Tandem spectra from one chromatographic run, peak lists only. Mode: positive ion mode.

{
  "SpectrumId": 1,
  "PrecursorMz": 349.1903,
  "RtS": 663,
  "mz": [91.0730, 92.9166, 112.1384, 142.1210, 151.0978, 151.1369, 160.1337, 200.1078, 211.0218, 218.1786, 291.0453, 293.1674, 309.2060, 331.2756, 347.1425, 347.1798, 347.2264, 349.1852],
  "y": [594, 608, 581, 660, 660, 674, 1136, 859, 608, 502, 687, 594, 594, 608, 502, 515, 410, 10000]
}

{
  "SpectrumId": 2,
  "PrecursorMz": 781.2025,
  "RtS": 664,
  "mz": [107.0787, 122.0982, 146.9853, 164.9951, 225.0553, 226.9514, 273.1843, 281.0468, 299.0670, 300.0587, 313.1617, 341.0097, 347.2871, 356.0740, 371.1168, 380.2691, 383.2627, 391.1599, 391.3174, 441.3015, 442.2449, 446.1287, 448.1251, 455.3165, 487.3337, 514.4783, 525.3944, 576.2929, 577.5186, 591.3552, 597.4531, 613.4084, 722.2943, 738.5073, 769.4792, 777.2314],
  "y": [3738, 10000, 5852, 4634, 7722, 4145, 3738, 5448, 3577, 6177, 3984, 3577, 3577, 5041, 3902, 3902, 4795, 3659, 4145, 5691, 7319, 3577, 5934, 3577, 5120, 3659, 3984, 4227, 6013, 3984, 3984, 3659, 3577, 3902, 4470, 4227]
}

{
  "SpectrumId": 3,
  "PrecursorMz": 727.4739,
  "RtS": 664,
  "mz": [120.9653, 123.1220, 125.0949, 158.0163, 164.0074, 184.0750, 210.1642, 239.2450, 240.2401, 243.1270, 287.1648, 297.9633, 307.1416, 324.0220, 473.3184, 497.4711, 498.7945, 563.5083, 564.5043, 565.5121, 582.5673, 585.4954, 589.5082, 627.4242, 662.6540, 684.4656, 685.2473, 685.3045, 685.4341, 686.4374, 686.5657, 687.4636, 721.5779, 723.4842, 725.4468, 725.5764],
  "y": [2300, 1319, 1441, 1411, 4046, 3129, 1288, 1380, 1655, 1932, 1288, 1288, 1564, 1564, 1257, 1319, 1288, 2391, 2239, 1594, 1687, 2086, 1564, 1349, 1257, 1564, 1779, 1533, 10000, 9136, 1625, 1380, 1625, 1411, 2454, 1840]
}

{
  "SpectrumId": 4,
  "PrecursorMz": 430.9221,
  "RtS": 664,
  "mz": [83.0256, 101.8605, 127.1454, 128.1488, 141.1629, 149.0226, 158.9648, 167.0290, 167.1799, 196.8701, 226.9517, 227.9661, 249.2546, 265.9678, 287.1513, 289.1712, 293.1727, 294.9446, 311.2882, 360.2204, 362.9321, 363.9346, 365.1063, 375.2032, 388.8572, 389.3714, 397.2437, 416.2642, 428.2518, 428.3079, 428.3509, 429.1360, 429.1675, 429.2773, 429.3149, 429.3710],
  "y": [1031, 833, 1012, 754, 814, 2401, 1567, 952, 754, 695, 10000, 933, 833, 1031, 734, 754, 655, 1449, 674, 893, 1984, 714, 635, 793, 1052, 714, 853, 734, 734, 1389, 952, 952, 655, 1210, 4761, 992]
}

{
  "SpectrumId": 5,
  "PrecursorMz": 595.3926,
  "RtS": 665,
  "mz": [111.0497, 124.9459, 148.9605, 155.0663, 159.8878, 193.0888, 201.0717, 209.0322, 209.9452, 241.1788, 256.9595, 265.1735, 282.1863, 283.1766, 291.2526, 327.0774, 327.1745, 327.3437, 329.0271, 335.0311, 336.0079, 369.2149, 394.8879, 423.2679, 439.2876, 451.2409, 478.9456, 497.2718, 501.9283, 505.3443, 525.2942, 526.2984, 539.2032, 546.3700, 553.3447, 593.3508],
  "y": [4445, 4557, 5112, 5000, 7113, 5555, 4776, 4888, 4557, 6665, 4557, 4669, 5000, 5779, 4669, 5443, 5667, 4557, 5000, 4776, 5112, 4776, 4557, 4776, 6003, 5336, 4888, 6334, 5555, 5112, 10000, 4888, 4776, 6446, 6446, 8778]
}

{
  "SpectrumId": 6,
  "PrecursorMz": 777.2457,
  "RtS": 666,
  "mz": [91.0864, 129.9937, 130.0454, 167.9785, 221.0853, 223.0626, 224.0702, 225.0489, 226.9521, 242.0695, 266.9958, 281.0520, 285.0039, 297.0816, 302.0509, 309.9238, 341.0129, 351.2477, 355.0679, 361.0292, 371.0992, 372.1045, 373.0954, 390.1084, 408.1002, 430.0977, 441.3042, 445.1236, 446.1208, 503.1115, 504.1042, 529.3060, 577.1390, 757.5545, 774.5106, 775.5162],
  "y": [1250, 1276, 1146, 1302, 1146, 2551, 1250, 1146, 1172, 1146, 1484, 3152, 1381, 2629, 1172, 1459, 3176, 1302, 5337, 1172, 10000, 1588, 1302, 1146, 1276, 2031, 1224, 5991, 2291, 3723, 2109, 1381, 1406, 1250, 1744, 1484]
}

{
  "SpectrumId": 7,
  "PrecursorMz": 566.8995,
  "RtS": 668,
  "mz": [98.9834, 134.1184, 138.0574, 157.1099, 158.9619, 177.1126, 226.9533, 227.1980, 239.1420, 242.2771, 249.1544, 282.2783, 294.9399, 311.3127, 312.2930, 325.7762, 331.2109, 352.8869, 362.9289, 368.9552, 382.7375, 430.9132, 481.2043, 483.1835, 487.2597, 499.9068, 504.5040, 506.5441, 522.5235, 529.3156, 551.3299, 563.3679, 563.5161, 563.5870, 565.3406, 565.3559],
  "y": [3647, 2905, 2634, 3918, 2905, 3445, 10000, 3108, 4121, 2905, 2905, 3311, 6421, 4121, 3040, 2974, 3379, 3108, 10000, 2974, 3918, 6079, 2974, 2837, 2703, 3108, 2837, 3784, 2905, 3311, 2703, 3242, 3040, 2905, 7095, 6890]
}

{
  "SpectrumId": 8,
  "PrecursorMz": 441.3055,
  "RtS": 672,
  "mz": [97.0312, 129.9889, 151.1002, 172.0672, 217.1001, 247.2043, 273.7206, 275.1035, 357.1716, 377.7395, 403.0268, 411.9717, 413.3986, 422.0198, 427.1653, 435.2263, 436.3312, 438.0578, 438.2453, 438.3785, 438.4119, 439.2425, 439.3118, 439.3878, 439.5106, 439.6793],
  "y": [6307, 6427, 4285, 6071, 5236, 5356, 5596, 5356, 6903, 6307, 5120, 6191, 7022, 4644, 4760, 5120, 6787, 5596, 9880, 5356, 6191, 4285, 4760, 3809, 10000, 5236]
}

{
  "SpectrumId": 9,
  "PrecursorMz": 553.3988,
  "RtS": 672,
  "mz": [122.0974, 151.1491, 181.0558, 188.1029, 199.0986, 200.0881, 231.0800, 242.9369, 246.1105, 249.1854, 251.0420, 267.1437, 270.3076, 297.1360, 297.2856, 298.3505, 311.2912, 313.1797, 315.2249, 351.9450, 352.8949, 356.3072, 371.1824, 436.7844, 455.9571, 467.3073, 469.1673, 485.3370, 489.5719, 508.8881, 523.5669, 550.6270, 551.2450, 551.3553, 551.6298, 551.8215],
  "y": [741, 963, 852, 889, 722, 944, 722, 889, 981, 1037, 797, 833, 759, 852, 722, 981, 1462, 833, 833, 778, 1407, 908, 741, 963, 778, 741, 926, 852, 797, 741, 944, 3594, 759, 10000, 2815, 1630]
}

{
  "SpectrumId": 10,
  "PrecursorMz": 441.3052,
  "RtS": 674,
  "mz": [134.0606, 145.1001, 168.1562, 199.0789, 199.9473, 210.1151, 259.1423, 262.2103, 265.9612, 275.1147, 304.9797, 308.9784, 339.1405, 341.0045, 341.1883, 351.8964, 352.1914, 357.1490, 371.1650, 372.9901, 373.0362, 393.4376, 395.2394, 399.2485, 407.9550, 437.2335, 438.2409, 439.1662, 439.2411, 439.2743, 439.3366],
  "y": [6069, 5356, 6904, 4641, 7261, 5952, 4524, 4524, 4284, 6665, 4524, 4641, 4284, 4880, 6787, 4761, 6069, 5952, 4048, 4404, 4880, 4524, 3572, 4761, 4404, 6308, 7500, 5356, 10000, 7021, 4284]
}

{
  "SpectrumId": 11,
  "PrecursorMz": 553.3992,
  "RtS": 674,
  "mz": [122.0997, 128.0452, 158.9695, 210.1122, 220.0447, 231.0829, 265.1700, 269.2411, 271.2538, 271.2866, 276.1520, 284.9234, 298.3363, 299.3455, 311.2959, 313.1832, 315.0023, 398.2237, 414.2243, 425.1936, 437.1711, 465.2835, 467.1868, 482.4481, 485.2859, 492.8043, 495.2809, 510.5366, 520.5526, 534.4357, 549.8212, 550.6298, 551.3527, 551.5697, 551.6254, 551.8339],
  "y": [586, 781, 781, 656, 600, 670, 767, 684, 641, 614, 684, 641, 781, 1102, 1074, 2510, 656, 627, 725, 614, 767, 656, 698, 934, 739, 641, 739, 600, 614, 572, 753, 2064, 10000, 753, 1493, 2078]
}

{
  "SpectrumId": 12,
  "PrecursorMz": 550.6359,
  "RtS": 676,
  "mz": [111.0412, 121.0663, 135.0022, 149.0284, 175.0371, 185.0725, 195.1234, 247.8930, 265.9775, 270.2749, 289.1779, 298.3171, 298.3442, 303.1410, 312.1660, 313.1825, 386.2405, 399.3921, 400.9484, 405.4151, 439.8755, 441.3039, 442.3620, 450.2985, 455.0144, 481.2592, 482.2729, 483.4496, 497.2782, 498.3412, 507.4035, 520.8252, 521.5475, 534.7073, 547.2815],
  "y": [2245, 2781, 4651, 2405, 2139, 2459, 2514, 2939, 1925, 2084, 1978, 2405, 2672, 2459, 2245, 7486, 1978, 1978, 2245, 2514, 2298, 2139, 2192, 1978, 2514, 10000, 4330, 2620, 1925, 2566, 2245, 2459, 2192, 1978, 1978]
}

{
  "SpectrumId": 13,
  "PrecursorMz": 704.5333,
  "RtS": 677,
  "mz": [137.1293, 158.9667, 173.0767, 176.1317, 184.0696, 226.9517, 239.2301, 257.1130, 269.0959, 271.0826, 273.8990, 282.2737, 294.2741, 299.2602, 307.7179, 362.9309, 401.2362, 402.2253, 402.9279, 421.9472, 430.9143, 467.2095, 495.2639, 554.3950, 563.5021, 563.6346, 564.5058, 565.5060, 573.0505, 579.3073, 639.2731, 664.4595, 680.4806, 701.4043, 702.4005, 702.4426],
  "y": [1316, 1316, 732, 688, 1659, 1989, 718, 792, 777, 807, 748, 688, 1121, 688, 1061, 1300, 807, 748, 792, 956, 2482, 762, 956, 1046, 10000, 718, 4783, 1779, 718, 762, 777, 1076, 897, 1465, 1211, 912]
}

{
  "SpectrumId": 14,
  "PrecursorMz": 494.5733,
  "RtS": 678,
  "mz": [137.1376, 158.8855, 201.9614, 206.1538, 224.8763, 226.9538, 237.1844, 240.1539, 251.2598, 270.3098, 271.3194, 277.1683, 388.9829, 392.1760, 395.2239, 397.0179, 411.1970, 417.2430, 437.2297, 450.4507, 455.3132, 456.3654, 463.7701, 479.3966, 480.3138, 482.3655, 488.4590, 491.0967, 491.2963, 492.1556, 492.3498, 492.8091],
  "y": [2426, 1931, 3070, 2030, 2179, 4259, 2228, 2277, 2030, 2823, 2179, 2525, 2624, 2130, 2624, 2575, 2525, 2377, 1981, 2674, 10000, 2475, 2921, 2130, 2723, 2079, 2130, 2624, 4653, 2130, 2277, 2228]
}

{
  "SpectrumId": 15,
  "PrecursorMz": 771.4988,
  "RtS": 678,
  "mz": [108.0802, 122.0932, 129.9877, 135.1295, 158.9621, 173.0789, 195.0013, 226.9538, 243.1169, 281.9323, 285.0009, 329.1353, 355.0742, 356.0708, 359.0284, 362.9257, 371.0986, 395.0736, 403.2308, 430.0987, 430.9168, 441.2414, 445.1232, 453.7761, 460.9292, 477.2400, 498.9037, 503.1458, 519.1331, 561.0950, 566.8885, 690.3458, 721.3430, 768.1829, 769.4217, 769.4936],
  "y": [3942, 3578, 5184, 3942, 6646, 3430, 3286, 8835, 3286, 3578, 4598, 3357, 7229, 3286, 9270, 3869, 7958, 3286, 3869, 3942, 6646, 3651, 10000, 4090, 3942, 3430, 7302, 3286, 3942, 3578, 3869, 3430, 4016, 3578, 5258, 5475]
}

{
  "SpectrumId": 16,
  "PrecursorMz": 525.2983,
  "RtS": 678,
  "mz": [106.9511, 185.1538, 188.9363, 199.0538, 216.9244, 226.9479, 247.0293, 251.0201, 255.9382, 265.9679, 269.9905, 293.0959, 305.1538, 337.2600, 348.7869, 370.7726, 378.6839, 391.9042, 401.1359, 402.1208, 430.1028, 438.1789, 446.1830, 455.3089, 456.3054, 479.3374, 488.3491, 506.5256, 507.4217, 522.5696, 523.1576, 523.2547, 523.2997, 523.3852, 523.4643, 523.5631],
  "y": [2581, 2366, 3119, 2097, 2419, 2956, 2312, 2851, 2419, 2581, 2097, 2527, 2204, 2312, 2204, 2956, 2151, 2366, 2473, 2419, 2258, 2366, 2527, 3119, 2097, 2902, 2473, 4247, 2527, 10000, 2204, 3173, 2366, 5539, 2527, 4892]
}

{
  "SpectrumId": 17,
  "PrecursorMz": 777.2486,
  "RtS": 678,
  "mz": [83.9984, 221.0892, 223.0597, 224.0686, 226.9545, 256.1022, 267.9966, 281.0535, 292.1905, 297.0899, 299.0644, 341.0141, 344.3087, 355.0681, 359.0248, 360.0292, 371.0978, 372.0995, 373.0980, 374.0964, 377.9138, 404.9187, 425.0216, 428.7462, 430.0904, 431.1020, 445.1164, 446.1132, 469.9567, 492.2374, 503.1042, 504.1178, 520.1370, 773.4747, 774.4958, 775.5067],
  "y": [1903, 2388, 3396, 2947, 3545, 2052, 3657, 7241, 2537, 2649, 4702, 3208, 1903, 10000, 2761, 3247, 9551, 4402, 3806, 2874, 2052, 1978, 2052, 2015, 2164, 1903, 6680, 2015, 1903, 2649, 2351, 2313, 3247, 2015, 4253, 3208]
}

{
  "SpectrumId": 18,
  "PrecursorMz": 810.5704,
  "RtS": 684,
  "mz": [122.0999, 133.0871, 135.0036, 150.1310, 158.9653, 160.1095, 202.9895, 226.9477, 229.1426, 235.1604, 253.0611, 265.9609, 331.0553, 383.0141, 386.2804, 401.9327, 406.9638, 421.2566, 478.2365, 498.8911, 515.4636, 526.3535, 549.3513, 583.2494, 595.3160, 605.9058, 673.8889, 692.4395, 701.3849, 743.6055, 794.5355, 798.2584, 806.8772, 808.2739, 808.4323, 808.5286],
  "y": [6250, 6021, 7954, 5796, 5229, 5342, 5454, 9434, 6592, 5908, 5229, 10000, 5000, 7158, 6138, 4885, 6362, 5454, 4773, 5796, 5454, 5112, 5229, 5684, 5112, 4773, 5229, 5566, 5112, 6138, 5796, 5684, 7158, 6250, 7388, 6934]
}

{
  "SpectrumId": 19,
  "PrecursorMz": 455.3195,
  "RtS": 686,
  "mz": [161.1356, 184.8912, 197.1550, 226.9548, 232.8742, 238.8390, 239.1351, 251.0579, 265.9581, 269.2521, 275.1051, 287.0705, 303.1099, 309.1606, 322.8662, 362.0695, 371.1711, 372.6638, 385.1761, 385.4200, 387.0741, 395.2714, 413.2762, 419.3551, 450.7505, 451.7143, 452.2194, 452.5166, 453.2258, 453.2574, 453.3211, 453.8073, 455.3133],
  "y": [479, 433, 570, 638, 673, 502, 490, 490, 410, 479, 410, 479, 753, 422, 445, 422, 399, 422, 513, 422, 593, 422, 616, 547, 399, 422, 570, 388, 513, 912, 947, 570, 10000]
}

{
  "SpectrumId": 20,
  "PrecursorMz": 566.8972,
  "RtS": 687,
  "mz": [90.9765, 156.9900, 158.0238, 158.9628, 177.1151, 226.9499, 260.1140, 265.2544, 273.7273, 281.3012, 294.9370, 294.9861, 298.0294, 302.2203, 311.2914, 325.2266, 355.0803, 362.9243, 363.9233, 379.1952, 379.2882, 384.3387, 386.9293, 389.0849, 430.7922, 430.9166, 431.2507, 437.2547, 445.5107, 477.0009, 550.5170, 564.4511, 565.2048, 565.3039, 565.3253, 565.3699],
  "y": [2101, 2009, 1963, 10000, 2054, 6621, 2283, 1918, 1963, 1963, 4385, 2283, 2329, 1918, 4246, 3105, 2283, 9453, 2101, 2009, 1963, 1963, 1963, 1918, 2009, 6162, 2146, 2054, 2192, 2283, 2054, 2329, 2192, 4749, 2466, 3333]
}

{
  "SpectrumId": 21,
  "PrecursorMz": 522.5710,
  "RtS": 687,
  "mz": [125.1617, 130.1228, 138.9119, 177.1124, 177.1574, 234.8886, 244.2631, 255.9493, 270.2816, 270.9755, 301.1627, 316.1796, 321.8623, 325.1477, 335.1184, 341.2032, 351.2102, 353.2417, 361.1047, 380.9097, 414.1234, 421.3336, 455.1165, 455.2608, 455.3098, 466.3532, 477.2139, 485.3154, 503.3018, 504.2979, 507.4731, 507.5247, 520.2081, 520.3397, 520.4856, 520.5327],
  "y": [4486, 7051, 5509, 4613, 4870, 4613, 5000, 4870, 9102, 4743, 6282, 6921, 5509, 6537, 4743, 5509, 5125, 5768, 4486, 5255, 6282, 4743, 4613, 5893, 10000, 4613, 4486, 4613, 8842, 6537, 4613, 5000, 4743, 6023, 4229, 4359]
}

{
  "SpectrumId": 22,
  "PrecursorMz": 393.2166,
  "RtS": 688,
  "mz": [129.9868, 149.0310, 158.9619, 161.0574, 163.0915, 184.1427, 199.0258, 214.2135, 223.0957, 226.9484, 229.0672, 230.7628, 257.0681, 258.8929, 259.1299, 260.9621, 271.1395, 278.0072, 284.0110, 292.2383, 296.1974, 301.3529, 321.1811, 325.2556, 325.3022, 325.3273, 349.2741, 356.1237, 375.3423, 380.9605, 387.7833, 390.1182, 390.1841, 391.1762, 391.2501, 391.4594],
  "y": [6956, 8113, 7246, 7537, 6375, 7970, 5507, 8695, 6813, 5941, 7827, 6232, 5360, 7680, 6232, 5650, 6375, 5360, 5360, 6375, 5507, 6665, 5217, 5798, 10000, 7827, 8261, 5217, 6522, 5507, 6232, 6522, 5217, 5217, 5507, 5650]
}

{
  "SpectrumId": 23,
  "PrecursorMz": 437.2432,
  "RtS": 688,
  "mz": [149.0188, 158.9659, 166.0115, 184.8805, 200.9618, 203.0602, 227.1259, 228.2037, 241.1788, 246.1358, 248.0594, 265.9615, 270.2720, 301.2113, 303.0409, 309.7033, 314.2828, 316.3214, 321.8554, 336.2378, 350.9905, 372.1495, 379.1296, 382.6595, 408.2008, 418.0078, 421.7220, 433.3195, 434.3722, 434.6999, 435.2197, 435.7003],
  "y": [6982, 9055, 6982, 9055, 9816, 6605, 7926, 9624, 7546, 7546, 7926, 9816, 7926, 10000, 7170, 7358, 7170, 7926, 7738, 6793, 7546, 7358, 6793, 7738, 6605, 7546, 9247, 6982, 7738, 7926, 9431, 8871]
}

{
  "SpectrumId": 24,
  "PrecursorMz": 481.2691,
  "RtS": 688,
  "mz": [158.9684, 161.1307, 199.0904, 209.0323, 215.0034, 217.1004, 287.1247, 311.3056, 342.9884, 351.6768, 371.8655, 384.1946, 425.3788, 441.2962, 442.3057, 444.2981, 456.7143, 479.2631],
  "y": [1902, 1680, 1548, 1636, 2742, 1770, 2300, 1680, 1726, 2034, 1726, 1858, 2610, 10000, 4113, 1902, 1548, 5308]
}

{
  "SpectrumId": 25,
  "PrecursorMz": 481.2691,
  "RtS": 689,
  "mz": [85.1037, 129.9915, 141.1727, 149.0240, 158.9665, 174.9402, 188.0598, 211.1062, 217.1037, 247.2050, 281.0783, 327.9422, 343.8481, 360.2062, 370.0879, 371.1566, 380.2973, 412.7164, 414.2701, 419.2542, 438.4590, 439.7975, 441.2946, 442.3037, 445.7302, 447.3027, 461.4729, 462.1015, 473.3673, 474.3072, 479.1512, 479.2392, 479.3781, 479.4482, 479.5215, 481.2627],
  "y": [461, 521, 450, 533, 604, 556, 580, 438, 461, 450, 509, 497, 438, 450, 734, 426, 461, 485, 627, 450, 461, 485, 2261, 935, 615, 521, 485, 687, 687, 651, 497, 426, 900, 533, 568, 10000]
}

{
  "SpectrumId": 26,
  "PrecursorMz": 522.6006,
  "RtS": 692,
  "mz": [102.9924, 106.0683, 211.0858, 212.8442, 237.8871, 246.1080, 252.8745, 253.0643, 267.1346, 271.3266, 282.9493, 284.2918, 289.1244, 298.3590, 308.7204, 311.2041, 333.2639, 381.3454, 395.1731, 398.3403, 417.2397, 452.3369, 455.2933, 458.2766, 463.0426, 481.3792, 486.5663, 503.3124, 505.3583, 507.2388, 519.2926, 519.3521, 520.3337, 522.5948],
  "y": [2662, 1960, 1859, 1859, 2562, 1909, 1960, 2412, 1808, 2412, 1960, 2059, 2210, 1909, 3014, 3014, 2210, 2462, 2462, 2412, 2361, 2210, 3667, 2210, 2613, 2159, 2009, 4119, 1909, 2110, 2713, 2159, 2261, 10000]
}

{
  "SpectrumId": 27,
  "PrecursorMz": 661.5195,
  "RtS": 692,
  "mz": [115.0756, 125.1037, 213.0353, 252.8706, 267.0233, 268.1331, 294.9517, 309.9970, 311.3086, 324.9178, 345.9311, 347.3870, 387.2499, 390.1450, 431.0437, 448.0842, 454.9208, 482.9464, 494.3027, 498.9986, 521.3609, 525.2937, 533.3690, 534.3666, 536.2357, 566.2626, 592.8121, 602.3505, 608.1317, 610.1107, 655.8231, 657.8629, 658.3937, 658.8890, 659.3616, 659.4459],
  "y": [5594, 4947, 5163, 4409, 4193, 4193, 4516, 4409, 5055, 4088, 4624, 4624, 4516, 4301, 4301, 4516, 4193, 4193, 4301, 4732, 4732, 7744, 4193, 4732, 4301, 5055, 4516, 4409, 6451, 4516, 4624, 4409, 4516, 4840, 10000, 4624]
}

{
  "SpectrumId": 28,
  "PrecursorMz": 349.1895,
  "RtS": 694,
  "mz": [95.0830, 136.0747, 158.1213, 160.1328, 174.1458, 179.1145, 218.1803, 221.9822, 228.9524, 233.1170, 261.8238, 262.0299, 262.7745, 265.9514, 272.9901, 284.0005, 301.1487, 336.2154, 337.0040, 346.2828, 347.1248, 347.1572],
  "y": [4216, 4608, 4508, 4312, 3724, 4116, 10000, 3528, 4116, 4804, 4312, 3628, 6080, 3628, 3432, 4804, 4216, 3432, 3724, 7057, 8525, 3824]
}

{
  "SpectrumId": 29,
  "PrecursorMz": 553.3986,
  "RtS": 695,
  "mz": [62.0233, 107.0768, 186.0892, 223.0660, 236.1286, 238.2614, 239.9722, 260.1367, 264.1992, 270.2749, 271.1529, 283.2631, 295.2530, 311.2983, 312.3016, 313.1803, 313.2219, 314.1851, 314.2299, 352.8979, 363.7149, 410.6850, 459.2352, 465.2628, 482.3397, 506.0291, 508.5451, 531.1161, 550.6312, 551.0685, 551.2633, 551.3531, 551.4717, 551.6315, 551.8387, 553.3903],
  "y": [221, 230, 302, 230, 221, 212, 230, 289, 334, 307, 212, 289, 266, 537, 487, 2085, 266, 392, 284, 262, 244, 280, 275, 235, 239, 221, 226, 230, 1439, 253, 266, 4180, 212, 1137, 311, 10000]
}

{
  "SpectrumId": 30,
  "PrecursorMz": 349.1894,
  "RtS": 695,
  "mz": [160.1297, 182.0641, 214.9247, 218.1718, 231.9856, 282.2767, 331.1239, 346.2686, 347.0995, 347.1156, 347.1277, 347.1735, 347.2625, 347.3098],
  "y": [10000, 4256, 4041, 4468, 4679, 4147, 3829, 4041, 3509, 4573, 6382, 4468, 3724, 9044]
}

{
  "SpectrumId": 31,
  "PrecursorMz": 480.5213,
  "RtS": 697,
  "mz": [131.0712, 132.0938, 158.1568, 167.0541, 178.9898, 209.0353, 211.1262, 221.1386, 228.2309, 248.1066, 254.0750, 256.2603, 267.2678, 284.2896, 315.1584, 343.1398, 349.2892, 355.2158, 373.1331, 374.1061, 378.8549, 434.1113, 441.2970, 465.3875, 473.7998, 478.2355, 478.4977],
  "y": [4673, 3924, 4859, 4391, 4206, 4300, 4206, 3459, 3644, 3924, 3644, 5418, 3832, 5327, 4673, 3644, 3644, 4391, 4112, 3644, 4673, 3644, 10000, 4391, 3550, 4859, 4018]
}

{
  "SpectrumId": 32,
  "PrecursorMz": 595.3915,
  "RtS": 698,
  "mz": [117.0912, 130.0188, 133.9827, 158.9616, 178.1152, 184.9810, 215.0826, 233.0935, 245.0639, 252.8747, 266.1892, 282.2839, 285.1327, 305.1232, 310.3099, 336.9503, 347.0953, 347.1710, 369.2157, 375.1927, 391.8933, 423.3056, 423.3506, 445.3732, 463.7369, 469.2464, 525.2841, 526.2951, 531.3279, 535.3625, 551.5460, 559.2457, 566.3498, 585.9693, 592.2814, 593.3164],
  "y": [3284, 2785, 2713, 3141, 2999, 2713, 3855, 2785, 3999, 3356, 3356, 3356, 3214, 4072, 2713, 3141, 2856, 4498, 2785, 2856, 3427, 2713, 3141, 3071, 2713, 3427, 10000, 6713, 2785, 3141, 3141, 2999, 2856, 2713, 3071, 5426]
}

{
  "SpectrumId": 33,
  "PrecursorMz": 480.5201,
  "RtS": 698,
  "mz": [158.9586, 160.1021, 165.0058, 166.0810, 188.1008, 197.9721, 209.0363, 216.0057, 246.1019, 249.7236, 256.2642, 293.1716, 312.3251, 335.2577, 357.1276, 357.8198, 421.2979, 423.2892, 433.3286, 441.2958, 442.2985, 446.2807, 459.3383, 463.3085, 477.2243, 477.4064, 477.8978, 478.7910],
  "y": [2008, 2008, 2008, 2263, 1794, 1623, 2263, 1752, 1623, 1837, 6281, 1880, 1580, 2008, 1709, 1709, 1923, 1752, 1837, 10000, 3246, 2263, 1752, 1837, 2735, 1623, 2649, 2263]
}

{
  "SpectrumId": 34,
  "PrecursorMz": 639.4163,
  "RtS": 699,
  "mz": [58.9260, 121.0166, 122.0967, 184.9759, 196.9938, 199.0937, 226.9539, 242.1312, 267.0995, 277.1894, 283.2573, 287.1628, 289.0778, 296.9043, 311.2401, 311.2927, 314.0265, 324.1635, 361.1932, 363.9287, 385.2810, 391.2011, 393.2108, 432.9111, 436.8572, 505.0332, 506.3442, 553.3353, 556.2533, 569.3203, 571.3227, 601.0505, 602.5637, 621.3910, 627.2227, 639.4095],
  "y": [438, 580, 931, 580, 471, 438, 438, 602, 493, 591, 493, 482, 569, 537, 526, 548, 460, 646, 438, 482, 482, 482, 646, 460, 482, 482, 482, 526, 580, 767, 493, 558, 504, 460, 515, 10000]
}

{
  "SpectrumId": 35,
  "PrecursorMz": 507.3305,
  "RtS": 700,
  "mz": [110.0355, 127.1468, 129.0565, 221.1100, 229.1162, 232.0227, 232.1410, 232.8934, 256.2610, 270.2762, 284.2968, 304.9813, 305.9411, 311.2014, 311.7001, 316.7013, 336.9619, 357.1545, 373.9803, 383.1204, 407.3705, 421.2089, 437.2386, 438.2375, 441.3018, 462.3933, 469.3304, 491.1562, 491.3546, 496.8213, 504.3059, 504.8409, 505.2905, 505.3282, 505.4247, 507.3236],
  "y": [1148, 927, 861, 1038, 905, 1192, 994, 817, 861, 1236, 883, 817, 1060, 2318, 1126, 795, 1038, 1126, 905, 1148, 795, 883, 1259, 971, 1920, 817, 1434, 839, 1148, 1259, 1148, 883, 1192, 1766, 1082, 10000]
}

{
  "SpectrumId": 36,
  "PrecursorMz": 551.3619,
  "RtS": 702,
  "mz": [99.1362, 149.0582, 199.0995, 200.0997, 214.8466, 243.1520, 250.7973, 265.9592, 268.0107, 268.2942, 270.2766, 283.2633, 284.1797, 288.2866, 298.3116, 299.3435, 300.3495, 305.1550, 311.2959, 313.1842, 334.7265, 371.2339, 378.3138, 415.4339, 418.3346, 419.3486, 434.3529, 481.1664, 481.2623, 483.2724, 508.5403, 548.1315, 548.8025, 549.3634, 549.7305, 551.3548],
  "y": [830, 830, 958, 1298, 830, 1149, 1042, 872, 1107, 872, 936, 1383, 915, 979, 1085, 830, 872, 894, 2852, 894, 1042, 1149, 1340, 979, 1149, 1149, 894, 851, 1617, 1085, 979, 872, 979, 1469, 979, 10000]
}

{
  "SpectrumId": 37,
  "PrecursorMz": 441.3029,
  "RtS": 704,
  "mz": [81.8805, 145.8425, 165.0241, 204.1798, 217.1043, 218.9228, 226.9493, 228.2287, 236.9926, 243.2516, 275.1130, 290.7822, 291.0506, 306.7528, 313.1176, 315.1496, 318.1585, 328.0152, 331.6722, 344.1074, 367.2845, 371.1701, 396.4227, 400.2536, 438.2398, 438.4679, 439.1854, 439.2336, 439.3063, 439.3397, 439.4696, 439.7777, 441.2964],
  "y": [675, 612, 548, 675, 586, 471, 471, 497, 624, 510, 522, 522, 573, 497, 484, 942, 446, 586, 599, 497, 612, 459, 803, 471, 1299, 2382, 459, 1070, 459, 1083, 1987, 484, 10000]
}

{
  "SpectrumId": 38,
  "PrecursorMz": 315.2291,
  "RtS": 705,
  "mz": [167.9741, 174.1520, 178.9239, 186.0547, 188.0712, 189.0521, 189.0740, 212.1517, 216.1232, 224.1172, 245.0050, 249.9380, 256.1353, 257.1043, 271.1145, 313.1654, 313.2101, 313.3676],
  "y": [6507, 6669, 6669, 7299, 6032, 9046, 7617, 6507, 7299, 6032, 6669, 6189, 6669, 7299, 6350, 4604, 10000, 7461]
}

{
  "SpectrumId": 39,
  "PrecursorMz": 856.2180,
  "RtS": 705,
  "mz": [108.1423, 198.9780, 213.0162, 216.9284, 227.1988, 235.1338, 242.9246, 243.9393, 267.0013, 269.9984, 270.9814, 282.0907, 294.9364, 309.7537, 344.0557, 357.0667, 362.0259, 402.1507, 409.7840, 415.0289, 429.9729, 445.1098, 448.1236, 488.8969, 495.8153, 505.1140, 545.3870, 580.8954, 621.4261, 786.4936, 791.4839, 852.7301, 853.5814, 854.5720, 854.6072, 856.2068],
  "y": [1008, 911, 950, 853, 872, 853, 872, 853, 833, 1124, 1686, 911, 911, 853, 1066, 1376, 853, 833, 853, 853, 853, 1143, 1202, 853, 1027, 950, 969, 833, 911, 872, 930, 1066, 1008, 1298, 1609, 10000]
}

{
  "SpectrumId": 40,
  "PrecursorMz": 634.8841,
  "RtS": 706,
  "mz": [90.9786, 110.8930, 133.0871, 135.0806, 141.1400, 148.1633, 158.9687, 226.9510, 227.9500, 296.9008, 311.2964, 347.0888, 361.1973, 362.9242, 363.9321, 375.2976, 380.2479, 405.2852, 430.9162, 431.9143, 435.5070, 436.9615, 479.3572, 481.2542, 490.1604, 511.7407, 567.9055, 569.3138, 570.3189, 600.3730, 610.7455, 632.1172, 632.5634, 633.1036, 633.2023, 633.3359],
  "y": [1858, 2213, 1897, 2056, 1818, 1660, 3123, 10000, 1699, 1976, 2095, 1660, 1740, 2727, 2174, 2174, 1858, 2056, 6440, 2095, 1740, 1779, 1660, 1740, 1779, 1660, 1779, 3123, 2332, 1740, 1779, 2886, 1699, 1779, 2015, 1818]
}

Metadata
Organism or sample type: Pseudomonas
Mass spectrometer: maXis
Study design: Pseudomonas isolates from human cystic fibrosis lungs were cultured and extracted with ethyl acetate or methanol for metabolomics. Controls are solvent or medium blanks. The design compares extraction solvents across isolates.
Preparation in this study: Bacterial cultures extracted with ethyl acetate or methanol; LC-MS on a maXis qTOF.
This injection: extract: ethyl acetate
Dataset: Pseudomonas Isolates HumanLung CF
Repository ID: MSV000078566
